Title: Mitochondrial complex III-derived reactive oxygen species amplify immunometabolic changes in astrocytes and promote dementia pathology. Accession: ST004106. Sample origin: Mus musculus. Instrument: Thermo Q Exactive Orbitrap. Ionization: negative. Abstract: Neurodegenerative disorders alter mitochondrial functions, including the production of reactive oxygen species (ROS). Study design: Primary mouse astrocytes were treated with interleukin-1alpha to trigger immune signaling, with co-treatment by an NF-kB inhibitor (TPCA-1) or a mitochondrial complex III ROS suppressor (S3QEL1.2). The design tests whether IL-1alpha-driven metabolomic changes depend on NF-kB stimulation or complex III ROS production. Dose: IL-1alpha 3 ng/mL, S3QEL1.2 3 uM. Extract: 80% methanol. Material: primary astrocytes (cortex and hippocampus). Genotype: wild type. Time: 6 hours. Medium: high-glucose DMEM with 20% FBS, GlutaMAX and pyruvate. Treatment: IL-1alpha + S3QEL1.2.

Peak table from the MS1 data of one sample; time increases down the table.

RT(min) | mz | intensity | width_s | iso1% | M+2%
0.27 | 142.025 | 2.7e4 | 12 | - | -
0.29 | 112.015 | 1.0e5 | 16 | - | -
0.59 | 106.041 | 2.0e5 | 7 | - | -
0.59 | 132.057 | 3.0e4 | 38 | - | -
0.61 | 142.025 | 2.7e4 | 15 | - | -
0.73 | 112.015 | 1.1e5 | 16 | - | -
0.91 | 112.015 | 9.8e4 | 8 | - | -
0.91 | 147.030 | 8.2e4 | 21 | - | -
1.02 | 121.041 | 3.3e4 | 18 | - | -
1.11 | 114.936 | 5.6e4 | 5 | - | -
1.21 | 142.025 | 2.9e4 | 27 | - | -
1.32 | 142.025 | 2.9e4 | 18 | - | -
1.34 | 112.015 | 1.0e5 | 27 | - | -
1.57 | 121.041 | 3.5e4 | 8 | - | -
1.59 | 246.981 | 3.2e4 | 64 | - | -
1.70 | 817.502 | 7.1e4 | 10 | 48 | -
1.70 | 843.516 | 6.2e4 | 10 | 43 | -
1.70 | 841.502 | 5.2e4 | 9 | - | -
1.70 | 819.515 | 3.5e4 | 11 | - | -
1.72 | 305.179 | 1.1e5 | 10 | - | -
1.72 | 915.598 | 7.1e4 | 11 | 87 | -
1.72 | 691.398 | 4.7e4 | 7 | - | -
1.72 | 845.532 | 4.0e4 | 9 | - | -
1.72 | 589.414 | 3.6e4 | 6 | - | -
1.72 | 867.518 | 3.4e4 | 9 | - | -
1.72 | 951.576 | 3.0e4 | 6 | - | -
1.72 | 671.416 | 2.9e4 | 7 | - | -
1.72 | 485.068 | 2.9e4 | 6 | - | -
1.72 | 213.015 | 2.5e4 | 12 | - | -
1.74 | 655.421 | 2.1e5 | 10 | 47 | -
1.74 | 703.552 | 1.7e5 | 11 | 52 | -
1.74 | 489.277 | 1.6e5 | 11 | 30 | -
1.74 | 701.535 | 9.7e4 | 12 | 38 | -
1.74 | 90.957 | 3.3e4 | 5 | - | -
1.74 | 795.518 | 3.1e4 | 9 | - | -
1.74 | 727.550 | 2.5e4 | 8 | - | -
1.76 | 864.575 | 2.6e5 | 13 | 56 | -
1.76 | 750.543 | 1.7e5 | 18 | 47 | -
1.76 | 746.513 | 1.5e5 | 14 | 65 | -
1.76 | 788.519 | 1.1e5 | 14 | 70 | -
